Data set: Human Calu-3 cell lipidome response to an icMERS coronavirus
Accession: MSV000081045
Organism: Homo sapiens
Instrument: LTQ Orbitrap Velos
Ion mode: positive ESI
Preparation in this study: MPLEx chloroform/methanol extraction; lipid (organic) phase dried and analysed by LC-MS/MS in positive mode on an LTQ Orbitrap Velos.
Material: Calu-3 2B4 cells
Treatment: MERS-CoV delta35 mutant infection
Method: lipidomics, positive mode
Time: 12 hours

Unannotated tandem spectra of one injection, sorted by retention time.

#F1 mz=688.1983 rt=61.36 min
m/z 342.076,4 | 343.038,12 | 344.051,5 | 345.107,5 | 355.077,5 | 356.075,7 | 357.085,17 | 358.077,8 | 359.106,9 | 429.143,14 | 430.154,21 | 431.101,100 | 432.113,49 | 433.129,78

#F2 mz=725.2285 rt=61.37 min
m/z 299.189,5 | 361.401,38 | 362.400,16 | 364.295,100 | 365.271,64 | 578.656,11 | 600.649,32 | 601.624,18 | 627.757,13 | 666.558,39 | 681.589,59 | 682.575,31 | 706.676,16 | 707.691,30

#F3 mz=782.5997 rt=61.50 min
m/z 361.334,14 | 362.315,20 | 363.327,9 | 390.312,50 | 392.342,4 | 393.384,20 | 420.404,66 | 421.379,100 | 422.356,49 | 599.621,7 | 641.686,38 | 723.547,56 | 763.728,11 | 764.684,27

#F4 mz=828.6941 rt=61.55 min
m/z 183.997,28 | 442.367,5 | 468.503,4 | 629.721,6 | 666.754,70 | 687.680,19 | 705.670,10 | 769.776,4 | 785.647,100 | 810.747,4

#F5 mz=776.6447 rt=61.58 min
m/z 125.000,3 | 184.073,100 | 185.077,21 | 186.077,8 | 652.600,14

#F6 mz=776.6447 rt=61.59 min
m/z 183.991,100 | 184.980,24 | 185.989,7 | 635.619,3 | 652.669,100 | 776.652,21

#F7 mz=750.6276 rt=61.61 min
m/z 184.073,100 | 185.077,23 | 186.077,10 | 626.583,22

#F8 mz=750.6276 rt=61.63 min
m/z 184.027,100 | 185.024,26 | 186.025,8 | 364.333,6 | 390.322,5 | 609.678,4 | 626.689,29 | 732.677,3

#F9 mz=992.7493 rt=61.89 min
m/z 389.000,28 | 492.210,32 | 635.606,20 | 643.592,28 | 667.655,19 | 774.612,19 | 796.672,21 | 809.462,20 | 810.729,88 | 933.671,80 | 950.597,19 | 957.862,29 | 974.892,96 | 975.703,100

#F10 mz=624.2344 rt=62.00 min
m/z 147.066,10 | 149.045,34 | 167.055,4 | 207.032,21 | 209.012,4 | 221.084,100 | 225.043,56 | 239.095,27 | 281.051,30 | 295.103,29 | 299.061,19 | 355.070,8 | 369.121,9 | 605.645,4

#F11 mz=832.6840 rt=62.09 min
m/z 184.012,10 | 359.257,6 | 361.286,10 | 387.316,29 | 446.380,100 | 472.402,74 | 474.418,45 | 633.752,18 | 647.690,10 | 691.727,13 | 773.608,11 | 774.676,10 | 789.662,9 | 814.694,31

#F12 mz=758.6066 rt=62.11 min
m/z 183.994,23 | 364.233,3 | 365.299,5 | 366.316,6 | 392.314,12 | 393.335,15 | 394.313,9 | 420.378,6 | 421.340,7 | 422.358,6 | 617.636,100 | 740.672,9

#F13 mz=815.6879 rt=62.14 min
m/z 184.012,100 | 184.993,14 | 186.006,5 | 797.762,18

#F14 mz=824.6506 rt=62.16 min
m/z 183.957,100 | 641.593,4 | 683.653,46 | 764.645,12 | 765.614,47 | 781.676,7 | 824.647,12

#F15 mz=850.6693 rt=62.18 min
m/z 183.962,25 | 709.664,100 | 791.634,6

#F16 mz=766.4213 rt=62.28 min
m/z 183.965,8 | 406.286,6 | 428.263,5 | 625.566,11 | 643.580,3 | 668.615,10 | 707.536,62 | 723.561,100 | 748.862,4 | 749.611,4

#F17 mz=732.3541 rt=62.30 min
m/z 105.059,2 | 134.983,2 | 141.898,2 | 156.206,2 | 184.073,19 | 214.231,2 | 294.734,2 | 402.158,2 | 538.876,2 | 671.635,2 | 699.251,2 | 732.353,100

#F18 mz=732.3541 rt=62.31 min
m/z 184.044,100 | 339.405,3 | 340.307,8 | 341.407,3 | 364.326,3 | 365.322,4 | 392.363,19 | 393.371,28 | 394.359,16 | 591.681,67 | 713.788,7 | 714.737,17

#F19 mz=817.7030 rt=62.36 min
m/z 184.019,100 | 184.993,24 | 185.991,7 | 799.800,11

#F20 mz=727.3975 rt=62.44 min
m/z 333.363,8 | 339.974,19 | 340.973,6 | 342.101,18 | 351.347,61 | 352.431,57 | 353.384,49 | 454.425,9 | 586.663,5 | 667.607,5 | 668.629,14 | 685.607,5 | 710.248,100 | 712.665,6

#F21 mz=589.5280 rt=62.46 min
m/z 279.281,8 | 289.249,5 | 307.348,18 | 333.207,4 | 501.567,4 | 503.271,4 | 529.510,11 | 531.477,21 | 543.536,5 | 553.648,5 | 557.561,4 | 571.564,100 | 572.520,28 | 573.508,12

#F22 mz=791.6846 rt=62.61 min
m/z 184.007,100 | 185.002,21 | 186.005,6 | 605.682,4 | 606.614,40 | 773.783,7 | 791.695,7

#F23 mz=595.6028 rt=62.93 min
m/z 310.348,100 | 311.304,56 | 312.289,7 | 327.349,16 | 328.331,27 | 329.324,13 | 576.690,4 | 577.643,14

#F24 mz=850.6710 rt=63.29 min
m/z 184.033,61 | 651.666,3 | 709.738,100 | 790.724,17 | 791.741,35

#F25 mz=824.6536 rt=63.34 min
m/z 183.947,69 | 641.649,4 | 644.676,4 | 683.618,61 | 764.750,11 | 765.632,100

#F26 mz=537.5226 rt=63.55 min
m/z 141.129,15 | 155.067,15 | 169.023,14 | 225.213,25 | 263.220,21 | 281.231,100 | 297.266,25 | 351.388,29 | 369.428,12 | 379.408,39 | 407.482,25 | 447.448,13 | 519.562,60 | 520.279,26

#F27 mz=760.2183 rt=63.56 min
m/z 149.045,36 | 184.073,100 | 221.084,24 | 225.043,14 | 281.051,41 | 282.051,16 | 283.048,22 | 299.061,27 | 300.062,13 | 341.017,23 | 343.015,21 | 359.028,18 | 415.036,16 | 417.034,22

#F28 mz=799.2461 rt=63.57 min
m/z 183.994,88 | 423.507,4 | 615.597,4 | 657.708,8 | 658.657,5 | 710.983,3 | 738.751,14 | 739.639,100 | 740.734,23 | 753.897,4 | 755.744,4 | 780.725,8 | 781.790,8 | 782.872,3

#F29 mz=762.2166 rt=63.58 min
m/z 149.045,12 | 184.073,100 | 185.077,13 | 221.084,6 | 281.051,8 | 282.051,7 | 283.048,11 | 299.062,5 | 301.058,7 | 342.017,4 | 343.015,9 | 357.067,6 | 361.026,5 | 417.034,8

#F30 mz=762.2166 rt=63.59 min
m/z 184.004,94 | 281.009,54 | 281.997,46 | 282.995,90 | 284.024,22 | 430.106,24 | 431.101,53 | 432.081,33 | 433.127,36 | 505.131,93 | 506.129,56 | 507.113,97 | 620.640,100 | 621.645,42

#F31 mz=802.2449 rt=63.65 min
m/z 184.017,100 | 184.975,11 | 660.653,3 | 783.843,11 | 784.818,5

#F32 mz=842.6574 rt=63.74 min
m/z 183.998,100 | 657.651,4 | 783.671,7 | 784.724,8 | 824.952,3

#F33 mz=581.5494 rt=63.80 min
m/z 97.101,3 | 268.300,100 | 269.303,25 | 286.310,17 | 287.314,4 | 296.331,4 | 312.326,31 | 313.329,8 | 562.592,45 | 563.595,29

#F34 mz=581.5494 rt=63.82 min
m/z 268.315,52 | 269.310,16 | 286.337,13 | 287.308,4 | 296.364,3 | 312.348,7 | 313.323,4 | 545.592,3 | 562.716,100 | 563.683,92

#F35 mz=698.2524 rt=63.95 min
m/z 147.065,15 | 149.045,43 | 167.055,5 | 207.032,22 | 209.011,5 | 221.084,100 | 225.043,54 | 239.095,30 | 281.051,42 | 295.103,33 | 299.061,26 | 313.113,3 | 355.070,9 | 369.121,14

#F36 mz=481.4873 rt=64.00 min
m/z 388.452,5 | 406.492,18 | 407.489,5 | 426.510,100 | 427.482,31 | 481.488,59

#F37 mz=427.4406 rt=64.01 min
m/z 244.252,55 | 258.296,58 | 272.290,55 | 286.302,72 | 287.312,66 | 300.350,65 | 301.354,70 | 314.382,61 | 315.368,100 | 328.389,54 | 329.386,75 | 343.420,75 | 357.425,58 | 427.447,55

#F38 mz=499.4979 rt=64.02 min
m/z 427.481,6 | 480.721,8 | 481.563,100 | 482.451,3

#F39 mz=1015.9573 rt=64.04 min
m/z 390.049,26 | 426.050,18 | 431.490,22 | 432.371,18 | 433.285,18 | 707.548,29 | 708.562,27 | 854.927,24 | 855.771,20 | 920.080,23 | 943.471,30 | 955.846,83 | 980.984,17 | 997.838,100

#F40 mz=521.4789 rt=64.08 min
m/z 431.515,16 | 449.383,27 | 461.475,11 | 463.357,11 | 471.558,18 | 503.485,100 | 504.480,28

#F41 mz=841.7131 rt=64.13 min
m/z 183.963,100 | 656.674,4 | 679.719,10 | 782.752,5 | 823.716,26

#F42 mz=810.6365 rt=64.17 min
m/z 337.289,11 | 392.333,29 | 418.349,6 | 419.414,13 | 446.416,10 | 449.432,11 | 472.437,14 | 474.449,96 | 627.635,8 | 630.743,14 | 669.717,100 | 750.689,12 | 751.641,92 | 792.766,19

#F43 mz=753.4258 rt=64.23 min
m/z 340.037,21 | 361.420,34 | 379.398,100 | 392.348,5 | 709.613,3 | 734.573,3 | 735.864,12 | 736.509,29

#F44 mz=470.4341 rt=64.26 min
m/z 469.512,12 | 470.529,100

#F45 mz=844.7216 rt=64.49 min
m/z 184.073,100 | 185.077,26 | 186.077,11

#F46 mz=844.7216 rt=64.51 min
m/z 184.004,13 | 659.638,21 | 682.702,100 | 785.464,9 | 826.783,7

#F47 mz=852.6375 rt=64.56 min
m/z 95.085,3 | 119.085,3 | 125.000,3 | 184.073,100 | 203.179,4 | 330.279,3 | 425.399,26 | 711.628,24

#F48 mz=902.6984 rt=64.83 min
m/z 183.989,100 | 592.566,5 | 717.855,7 | 719.754,3 | 761.728,4 | 841.841,4 | 842.735,26 | 843.756,39 | 844.869,8 | 859.711,8 | 884.044,7 | 885.002,14 | 885.900,4

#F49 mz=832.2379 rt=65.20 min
m/z 147.065,10 | 149.045,27 | 184.073,29 | 221.084,45 | 225.042,16 | 239.095,14 | 281.051,47 | 285.009,16 | 299.061,29 | 341.017,26 | 355.069,100 | 359.028,16 | 400.984,12 | 415.036,25

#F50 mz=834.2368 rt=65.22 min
m/z 149.045,48 | 184.073,42 | 221.084,68 | 225.043,20 | 239.095,20 | 281.051,59 | 282.051,20 | 283.047,24 | 285.009,25 | 299.062,35 | 341.017,26 | 355.070,100 | 356.070,52 | 357.068,71

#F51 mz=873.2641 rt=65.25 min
m/z 125.000,9 | 146.981,16 | 184.073,100 | 185.077,11 | 272.704,4 | 274.970,8 | 309.278,6 | 389.285,4 | 483.866,4 | 626.463,4 | 656.433,4 | 667.318,4 | 740.036,4 | 855.030,4

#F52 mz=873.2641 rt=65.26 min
m/z 184.063,15 | 588.603,6 | 599.541,60 | 687.713,12 | 688.760,14 | 689.613,6 | 771.322,6 | 812.799,12 | 813.663,100 | 814.668,72 | 829.903,7 | 840.854,6 | 854.831,23 | 855.788,32

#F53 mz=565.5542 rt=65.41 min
m/z 127.033,16 | 169.107,20 | 183.126,20 | 253.243,35 | 281.340,23 | 291.320,35 | 297.311,30 | 309.342,100 | 351.395,31 | 379.432,30 | 397.443,16 | 407.467,62 | 425.476,25 | 547.698,29

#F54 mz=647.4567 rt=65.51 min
m/z 147.117,1 | 189.164,1 | 291.114,1 | 347.177,6 | 348.180,1 | 385.229,2 | 403.240,1 | 441.292,15 | 442.294,2 | 591.396,4 | 592.400,1 | 647.458,100

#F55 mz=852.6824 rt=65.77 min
m/z 184.005,100 | 711.736,46 | 792.680,23 | 793.711,48 | 834.866,4

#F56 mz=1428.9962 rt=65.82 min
m/z 575.562,47 | 576.660,36 | 577.676,42 | 601.694,22 | 602.585,18 | 823.624,21 | 824.704,32 | 850.660,70 | 851.498,93 | 852.533,100 | 877.731,18 | 1318.579,22 | 1371.153,19 | 1411.238,34

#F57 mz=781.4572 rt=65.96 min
m/z 340.013,14 | 389.427,42 | 406.477,4 | 407.465,100 | 656.826,5 | 763.636,7 | 764.507,23

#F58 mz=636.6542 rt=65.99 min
m/z 95.085,3 | 97.101,3 | 109.101,3 | 266.284,73 | 267.287,100 | 268.291,32 | 284.295,5 | 285.298,6 | 368.389,15 | 369.392,35 | 370.395,23 | 618.645,30

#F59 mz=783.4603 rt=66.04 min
m/z 184.128,6 | 340.066,20 | 341.060,8 | 342.096,12 | 389.435,43 | 407.450,100 | 408.487,61 | 409.460,79 | 599.680,7 | 723.611,33 | 724.618,17 | 764.597,5 | 765.565,28 | 766.524,54

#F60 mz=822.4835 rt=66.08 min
m/z 183.981,45 | 681.677,5 | 724.572,3 | 763.594,100 | 779.608,5 | 804.024,3 | 804.679,4 | 805.882,4
